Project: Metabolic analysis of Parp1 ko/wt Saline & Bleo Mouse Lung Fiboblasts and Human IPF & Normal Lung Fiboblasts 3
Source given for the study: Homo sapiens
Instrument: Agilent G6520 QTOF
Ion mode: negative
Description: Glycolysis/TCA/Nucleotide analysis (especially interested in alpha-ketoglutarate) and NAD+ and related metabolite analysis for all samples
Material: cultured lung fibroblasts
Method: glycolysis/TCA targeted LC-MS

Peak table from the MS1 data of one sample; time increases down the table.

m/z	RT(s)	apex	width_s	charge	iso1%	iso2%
305.245	1878	1.1e3	14	-	-	-
357.931	1878	1.1e3	5	-	-	-
176.987	1878	1.0e3	34	-	-	-
469.942	1878	1.0e3	12	-	-	-
118.969	1878	1.0e3	6	-	-	-
183.006	1878	9.1e2	14	-	-	-
858.979	1878	8.7e2	4	-	-	-
989.013	1878	8.6e2	16	-	-	-
303.230	1878	8.1e2	11	-	-	-
884.008	1878	7.7e2	26	-	-	-
135.033	1878	7.3e2	44	-	-	-
210.929	1879	1.3e3	53	-	-	-
113.021	1879	7.7e2	18	-	-	-
271.085	1880	9.2e2	32	-	-	-
723.486	1881	1.0e3	47	-	-	-
271.156	1881	6.9e2	19	-	-	-
208.071	1882	1.8e3	268	-	-	-
171.102	1882	1.2e3	86	-	-	-
209.067	1882	7.9e2	19	-	-	-
725.506	1883	1.1e3	17	1	57	-
723.978	1883	8.6e2	122	-	-	-
299.002	1883	7.5e2	7	-	-	-
305.019	1884	7.1e2	31	-	-	-
116.967	1885	1.2e3	10	-	-	-
248.042	1886	1.7e3	17	-	-	-
176.892	1886	7.0e2	11	-	-	-
232.923	1887	9.4e2	25	-	-	-
209.070	1887	7.2e2	8	-	-	-
345.086	1888	8.9e2	20	-	-	-
325.012	1888	8.0e2	7	-	-	-
210.932	1889	1.0e3	13	-	-	-
1007.994	1889	1.0e3	8	-	-	-
724.987	1889	8.7e2	59	-	-	-
171.137	1890	1.9e3	35	-	-	-
195.903	1891	8.8e2	24	-	-	-
682.589	1892	8.1e2	36	-	-	-
423.090	1892	7.4e2	42	-	-	-
176.894	1893	7.4e2	40	-	-	-
174.954	1894	9.2e2	14	-	-	-
262.060	1894	9.1e2	25	-	-	-
173.957	1895	7.1e2	38	-	-	-
311.169	1896	1.0e3	8	-	-	-
176.987	1896	8.5e2	16	-	-	-
263.053	1897	1.6e3	26	-	-	-
417.071	1897	7.0e2	10	-	-	-
195.907	1898	9.4e2	11	-	-	-
225.079	1898	9.3e2	13	-	-	-
684.604	1898	8.4e2	54	-	-	-
116.971	1899	1.2e3	16	-	-	-
174.989	1899	7.8e2	40	-	-	-
325.018	1899	7.1e2	7	-	-	-
311.166	1900	9.2e2	21	-	-	-
177.036	1900	8.4e2	9	-	-	-
897.006	1902	8.0e2	5	-	-	-
250.039	1902	7.5e2	41	-	-	-
603.957	1902	7.1e2	38	-	-	-
271.085	1904	8.2e2	59	-	-	-
248.042	1905	2.0e3	70	-	-	-
242.216	1906	7.6e2	10	-	-	-
211.064	1907	7.6e2	17	-	-	-
209.069	1908	1.0e3	15	-	-	-
177.040	1908	9.2e2	34	-	-	-
724.487	1909	1.3e3	132	-	-	-
171.101	1910	1.2e3	48	-	-	-
345.090	1910	8.9e2	14	-	-	-
152.932	1913	7.9e2	31	-	-	-
305.023	1913	7.7e2	14	-	-	-
286.102	1914	6.9e2	29	-	-	-
232.924	1916	8.6e2	24	-	-	-
195.905	1917	9.7e2	61	-	-	-
269.247	1917	8.0e2	27	-	-	-
357.932	1917	7.5e2	17	-	-	-
174.990	1918	8.4e2	13	-	-	-
174.954	1918	8.3e2	25	-	-	-
726.508	1918	8.1e2	18	-	-	-
298.998	1919	7.2e2	11	-	-	-
225.081	1921	7.9e2	10	-	-	-
223.018	1921	7.2e2	6	-	-	-
423.093	1921	7.1e2	43	-	-	-
305.019	1922	7.2e2	18	-	-	-
199.169	1925	8.0e2	8	-	-	-
177.040	1927	7.1e2	5	-	-	-
311.167	1928	1.1e3	17	-	-	-
711.476	1928	7.2e2	30	-	-	-
715.969	1933	8.0e2	16	-	-	-
225.080	1933	7.9e2	27	-	-	-
223.020	1933	7.8e2	48	-	-	-
241.217	1934	2.0e3	42	-	-	-
724.984	1934	9.2e2	77	-	-	-
305.020	1934	8.6e2	6	-	-	-
211.066	1934	7.7e2	19	-	-	-
130.090	1934	7.0e2	10	-	-	-
723.477	1935	9.0e2	7	-	-	-
417.068	1935	7.1e2	14	-	-	-
199.168	1936	7.5e2	50	-	-	-
325.015	1937	8.8e2	32	-	-	-
250.035	1939	7.8e2	13	-	-	-
174.992	1939	7.5e2	7	-	-	-
269.247	1940	8.8e2	13	-	-	-
286.098	1941	7.6e2	9	-	-	-
